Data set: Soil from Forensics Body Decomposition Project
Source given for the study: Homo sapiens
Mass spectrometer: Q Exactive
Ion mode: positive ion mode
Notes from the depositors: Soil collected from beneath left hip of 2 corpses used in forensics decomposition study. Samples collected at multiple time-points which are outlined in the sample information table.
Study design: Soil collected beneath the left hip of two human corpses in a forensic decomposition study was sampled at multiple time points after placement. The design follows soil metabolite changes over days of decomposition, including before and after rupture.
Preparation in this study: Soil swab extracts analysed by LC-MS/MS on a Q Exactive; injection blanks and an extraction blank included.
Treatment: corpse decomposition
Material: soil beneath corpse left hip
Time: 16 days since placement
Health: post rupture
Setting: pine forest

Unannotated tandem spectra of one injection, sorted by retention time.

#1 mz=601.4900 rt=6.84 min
75.9801 [5],
89.0607 [10],
95.0869 [6],
114.8529 [5],
130.1604 [7],
133.0869 [7],
138.1215 [5],
213.0082 [8],
214.9890 [25],
229.0050 [31],
232.9992 [7],
270.3184 [8],
299.1107 [6],
318.2401 [40],
319.2299 [100],
320.2312 [20],
321.2434 [10],
326.1997 [7],
413.3611 [6],
456.0717 [7]

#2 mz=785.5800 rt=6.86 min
105.1116 [1],
124.0883 [2],
136.0142 [1],
146.0459 [1],
229.0050 [9],
247.0150 [2],
304.7038 [1],
785.5751 [100]

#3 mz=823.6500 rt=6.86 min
178.8167 [2],
182.8747 [1],
200.2399 [3],
260.2119 [1],
405.3735 [2],
420.2238 [2],
653.9478 [2],
823.6441 [100]

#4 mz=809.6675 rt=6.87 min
809.6654 [100]

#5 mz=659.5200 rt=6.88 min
75.9116 [1],
81.0708 [1],
83.0866 [1],
89.0609 [2],
130.1605 [1],
133.0873 [1],
153.0053 [6],
155.0188 [6],
171.0162 [36],
172.0163 [1],
200.2389 [2],
224.0832 [2],
320.3106 [1],
321.2384 [6],
326.8812 [1],
336.2064 [19],
337.2152 [4],
339.2923 [1],
377.2721 [2],
391.3134 [7],
392.3152 [2],
407.3064 [1],
513.1132 [1],
625.5969 [1],
643.5876 [16],
644.6022 [5],
659.5223 [100]

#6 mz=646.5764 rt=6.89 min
85.1024 [7],
98.9846 [63],
200.2371 [100],
201.2430 [13],
236.9187 [4],
512.0034 [4],
575.4487 [4]

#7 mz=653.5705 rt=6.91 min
81.0709 [2],
83.0868 [2],
95.0869 [4],
97.1021 [3],
106.0509 [2],
121.1021 [1],
130.1606 [1],
145.0627 [3],
153.0056 [5],
155.0189 [9],
167.0192 [12],
169.0346 [16],
170.0371 [2],
171.0138 [31],
185.0295 [54],
186.0326 [8],
200.2398 [2],
207.0875 [1],
221.1071 [1],
270.3200 [5],
280.2655 [3],
308.2637 [4],
339.2933 [4],
395.2950 [2],
419.3024 [1],
447.3514 [1],
601.5309 [1],
653.5720 [100]

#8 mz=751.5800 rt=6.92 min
183.2006 [4],
297.0647 [3],
343.2258 [4],
377.1677 [3],
751.5880 [100]

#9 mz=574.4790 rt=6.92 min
81.0712 [14],
83.0864 [4],
85.1023 [5],
89.0607 [5],
93.0714 [3],
95.0869 [12],
97.1023 [3],
109.1027 [13],
128.1452 [4],
130.1590 [61],
133.0872 [4],
270.3197 [26],
319.2241 [34],
334.2462 [15],
352.2566 [12],
529.4693 [4],
574.4784 [100]

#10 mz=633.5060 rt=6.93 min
90.9780 [1],
109.1025 [1],
200.2371 [13],
313.2731 [2],
314.2827 [1],
319.2292 [1],
321.2397 [8],
322.2485 [1],
377.2660 [5],
378.2763 [1],
633.5058 [100]

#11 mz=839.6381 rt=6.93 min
91.9226 [1],
213.9230 [1],
220.1584 [1],
312.1946 [1],
314.0391 [1],
415.8362 [1],
427.9416 [1],
452.7124 [1],
509.3527 [2],
678.1822 [2],
784.6447 [1],
821.6448 [2],
822.6403 [2],
839.6383 [100]

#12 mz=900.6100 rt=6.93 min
91.0585 [7],
129.1109 [4],
133.1056 [6],
147.1215 [20],
197.0135 [6],
213.0095 [22],
214.9883 [24],
217.2025 [6],
229.0053 [55],
230.0031 [8],
240.9876 [5],
247.0165 [15],
254.9668 [16],
255.0012 [12],
267.0937 [6],
281.1085 [8],
299.0831 [5],
319.3519 [4],
325.0821 [20],
339.0978 [6],
409.1750 [8],
410.1800 [5],
433.2986 [100],
434.2978 [34],
435.3025 [7],
493.2740 [5],
509.3045 [8],
579.3818 [13]

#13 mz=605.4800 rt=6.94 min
90.9781 [5],
95.0864 [2],
119.9406 [1],
128.8508 [1],
130.1607 [9],
140.9242 [1],
158.9654 [5],
220.0928 [1],
270.3182 [3],
293.2116 [3],
294.2188 [2],
301.2135 [3],
321.2438 [6],
334.2455 [2],
372.6560 [2],
409.9390 [1],
533.5737 [2],
605.4748 [100]

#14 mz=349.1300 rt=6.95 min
85.1024 [1],
89.0603 [8],
110.8643 [1],
133.0871 [2],
136.0739 [1],
141.9021 [1],
151.0964 [8],
173.0686 [12],
174.0736 [1],
179.0930 [1],
281.1773 [1],
304.2646 [1],
305.2725 [3],
309.9514 [1],
318.9432 [1],
333.2692 [1],
349.1269 [100]

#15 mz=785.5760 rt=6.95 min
75.9022 [1],
95.0866 [2],
124.0880 [2],
130.1604 [2],
173.0191 [1],
229.0014 [10],
291.7227 [1],
313.2784 [2],
331.2430 [1],
371.2987 [2],
437.6839 [2],
650.3304 [1],
759.1425 [2],
785.5744 [100]

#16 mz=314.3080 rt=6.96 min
85.0659 [1],
105.0346 [1],
138.0561 [1],
149.0613 [4],
184.2083 [3],
186.2235 [1],
198.2235 [1],
251.8697 [2],
268.2994 [32],
269.3028 [8],
269.8797 [2],
300.0624 [7],
314.3050 [100]

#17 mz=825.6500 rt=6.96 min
102.9014 [1],
117.0189 [1],
200.2396 [5],
257.8056 [2],
321.8854 [1],
440.4958 [2],
479.2059 [1],
705.2574 [2],
825.6559 [100]

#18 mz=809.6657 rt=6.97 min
229.0042 [1],
809.6655 [100]

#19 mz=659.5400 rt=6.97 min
81.0711 [1],
95.0865 [1],
153.0054 [2],
155.0193 [3],
171.0139 [16],
200.2397 [1],
214.0987 [1],
319.2296 [2],
320.2315 [1],
321.2394 [12],
322.2432 [3],
336.2138 [2],
337.2143 [1],
339.2890 [3],
340.2974 [1],
377.2665 [5],
378.2756 [1],
391.3065 [4],
419.2555 [5],
420.2666 [2],
447.3512 [1],
491.2878 [2],
643.5883 [8],
644.6024 [1],
659.5309 [100]

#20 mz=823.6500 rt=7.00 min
222.1798 [1],
249.8098 [1],
399.7854 [1],
485.6754 [1],
523.4562 [1],
620.4402 [2],
758.9435 [1],
823.6443 [100]

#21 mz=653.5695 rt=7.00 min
81.0713 [5],
83.0869 [2],
95.0867 [3],
107.0871 [1],
109.1027 [5],
130.1606 [2],
135.1182 [2],
145.0619 [2],
149.1341 [2],
151.0253 [2],
153.0054 [6],
155.0210 [9],
167.0212 [15],
169.0371 [19],
171.0138 [48],
172.0162 [5],
185.0295 [78],
186.0329 [10],
200.2383 [3],
270.3195 [7],
271.3232 [1],
337.2785 [5],
339.2914 [9],
447.3553 [1],
447.4142 [2],
601.5311 [3],
619.4725 [2],
653.5715 [100]

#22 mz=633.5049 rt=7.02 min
81.0711 [1],
83.0865 [1],
85.1023 [1],
90.9772 [4],
95.0869 [2],
97.1025 [1],
109.1022 [1],
158.9657 [2],
200.2370 [25],
201.2424 [2],
226.9547 [3],
313.2739 [4],
314.2820 [1],
319.2238 [3],
320.2274 [3],
321.2391 [11],
322.2484 [2],
329.2463 [2],
337.2763 [1],
339.2918 [1],
375.2549 [2],
376.2578 [1],
377.2647 [6],
378.2758 [1],
516.4844 [1],
633.5053 [100]

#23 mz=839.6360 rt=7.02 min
175.0187 [1],
207.8578 [1],
281.7747 [2],
525.5741 [1],
754.1932 [2],
839.6390 [100]

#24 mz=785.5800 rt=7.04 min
90.9774 [1],
124.0883 [2],
129.9389 [1],
163.9783 [1],
200.2401 [21],
201.2436 [2],
229.0051 [7],
247.0150 [2],
322.0378 [1],
378.2745 [1],
526.4772 [1],
531.0291 [2],
729.3398 [1],
785.5737 [100]

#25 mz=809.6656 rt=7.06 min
130.1599 [1],
229.0028 [1],
809.6655 [100]

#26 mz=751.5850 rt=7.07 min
169.8913 [3],
516.6144 [4],
751.5929 [100]

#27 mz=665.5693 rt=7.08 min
137.0084 [2],
153.0033 [10],
155.0190 [22],
171.0138 [100],
172.0136 [5],
172.9930 [2],
200.2370 [2],
389.2910 [2],
391.3055 [21],
392.3075 [3],
407.3005 [4],
447.3498 [2],
643.5861 [17],
644.5855 [4],
665.5695 [88]

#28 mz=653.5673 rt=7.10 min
79.9491 [2],
83.0867 [2],
130.1604 [2],
149.9026 [1],
153.0049 [7],
155.0190 [10],
167.0194 [13],
169.0344 [16],
171.0138 [40],
172.0154 [3],
185.0295 [67],
186.0336 [6],
200.2403 [3],
207.0902 [2],
270.3161 [12],
271.3212 [2],
285.0306 [1],
339.2970 [2],
383.9683 [1],
462.0735 [1],
492.0854 [1],
653.5717 [100]

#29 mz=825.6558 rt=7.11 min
200.2395 [5],
573.3873 [2],
825.6573 [100]

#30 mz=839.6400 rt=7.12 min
109.0188 [2],
206.2222 [2],
390.0078 [2],
509.3499 [2],
559.9650 [2],
645.8976 [2],
677.5490 [2],
839.6386 [100]

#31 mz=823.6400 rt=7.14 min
75.0728 [1],
99.8886 [1],
356.4337 [1],
363.0525 [2],
468.9537 [2],
520.2295 [2],
620.4348 [2],
631.6390 [2],
823.6449 [100]

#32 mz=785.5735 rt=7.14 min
110.0953 [1],
124.0886 [2],
209.0401 [1],
213.0081 [2],
229.0055 [7],
230.0034 [2],
247.0149 [2],
248.9941 [2],
259.1171 [1],
465.1618 [1],
650.4570 [2],
785.5753 [100]

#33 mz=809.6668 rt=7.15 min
301.2153 [1],
809.6653 [100]

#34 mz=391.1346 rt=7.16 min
113.0606 [1],
149.0233 [34],
150.0284 [4],
167.0345 [2],
173.0719 [1],
199.0510 [1],
200.2371 [10],
255.0619 [3],
323.1534 [2],
331.1156 [13],
332.1248 [3],
345.0753 [3],
345.0918 [4],
345.1319 [100],
346.1350 [25],
347.1174 [5],
363.1015 [1],
363.1424 [19],
364.1533 [4]

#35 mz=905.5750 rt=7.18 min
82.0489 [1],
91.0578 [8],
149.0459 [1],
167.0575 [3],
200.2390 [1],
225.0465 [4],
239.0945 [5],
273.0226 [1],
285.0142 [3],
299.0670 [6],
329.2469 [1],
355.0755 [5],
359.0287 [7],
360.0349 [1],
429.0914 [5],
708.9785 [1],
851.0450 [1],
905.5803 [100]

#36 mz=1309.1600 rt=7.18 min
665.4605 [4],
665.5688 [100],
666.4666 [3],
666.5717 [74],
667.5721 [26],
668.5843 [2]

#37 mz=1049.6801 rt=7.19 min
104.9494 [7],
112.8822 [8],
122.1304 [8],
775.8223 [9],
875.3582 [10],
1049.6716 [100]

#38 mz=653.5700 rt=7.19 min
130.1603 [2],
153.0057 [6],
155.0191 [13],
156.0199 [2],
167.0215 [13],
169.0346 [22],
170.0364 [2],
171.0139 [51],
172.0158 [3],
185.0295 [77],
186.0328 [8],
200.2383 [3],
243.1364 [1],
270.3151 [13],
401.2970 [2],
419.3061 [2],
624.8452 [1],
653.5712 [100]

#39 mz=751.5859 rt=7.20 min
145.1302 [3],
199.0693 [2],
200.2387 [5],
247.8029 [2],
273.9494 [3],
417.0467 [3],
698.0076 [3],
751.5896 [100]

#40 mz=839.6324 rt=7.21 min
101.1408 [2],
140.0947 [2],
166.8873 [2],
202.1255 [2],
518.1100 [2],
839.6379 [100]

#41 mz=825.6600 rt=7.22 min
182.8322 [1],
201.9799 [2],
403.7340 [1],
433.1090 [2],
534.9095 [2],
578.3799 [2],
700.5708 [2],
825.6564 [100]

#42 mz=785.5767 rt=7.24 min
229.0045 [6],
247.0150 [2],
489.1785 [1],
555.0842 [1],
617.7870 [2],
626.3053 [1],
785.5746 [100]

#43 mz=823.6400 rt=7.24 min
98.1311 [1],
620.4391 [1],
698.8337 [1],
823.6454 [100]

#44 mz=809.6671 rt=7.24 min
90.9777 [1],
200.2389 [1],
809.6657 [100]

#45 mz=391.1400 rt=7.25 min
120.9884 [1],
149.0233 [29],
150.0285 [3],
167.0364 [3],
173.0718 [3],
187.0856 [2],
199.0503 [1],
200.2371 [15],
255.0609 [4],
323.1557 [4],
331.1158 [13],
332.1245 [3],
345.0921 [4],
345.1319 [100],
346.1349 [27],
347.1170 [7],
363.1427 [17],
364.1458 [5],
391.1363 [14]

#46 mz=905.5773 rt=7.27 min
91.0579 [6],
122.9379 [1],
149.0463 [1],
167.0574 [4],
200.2403 [1],
201.0427 [1],
204.1972 [1],
221.0869 [1],
225.0463 [4],
239.0986 [5],
285.0142 [4],
299.0614 [6],
344.9835 [1],
355.0702 [6],
356.0724 [1],
359.0280 [8],
360.0356 [1],
429.0869 [5],
430.0948 [1],
454.2455 [1],
541.1142 [1],
713.3029 [1],
869.7393 [1],
905.5802 [100]

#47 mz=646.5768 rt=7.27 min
85.1021 [3],
98.9846 [26],
101.0869 [2],
127.1142 [2],
130.1605 [3],
164.8640 [3],
200.2369 [100],
201.2434 [12],
255.1899 [2],
266.2432 [3],
396.9666 [3],
443.3233 [3],
461.0007 [3],
512.8325 [3],
557.0947 [3],
595.9250 [3],
624.8084 [3]

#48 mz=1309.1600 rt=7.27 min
665.4600 [4],
665.5691 [100],
666.5717 [78],
667.5720 [24],
668.5786 [1]

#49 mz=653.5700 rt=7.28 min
107.0919 [1],
130.1603 [2],
132.1087 [1],
151.0256 [1],
153.0054 [6],
155.0209 [11],
167.0191 [13],
169.0346 [18],
171.0138 [42],
172.0031 [1],
172.0170 [6],
185.0296 [73],
186.0333 [7],
200.2374 [9],
258.0057 [1],
270.3156 [21],
271.3215 [2],
466.7244 [2],
490.4887 [2],
653.5720 [100]

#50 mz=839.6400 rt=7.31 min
81.9869 [1],
95.9050 [1],
143.9578 [1],
206.2078 [1],
259.2393 [2],
492.4180 [2],
613.9540 [2],
685.7770 [2],
811.2639 [2],
822.6368 [2],
839.6379 [100]

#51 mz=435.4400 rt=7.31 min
98.9846 [15],
116.1450 [2],
200.2372 [100],
201.2406 [12],
270.3195 [3],
301.2165 [2]
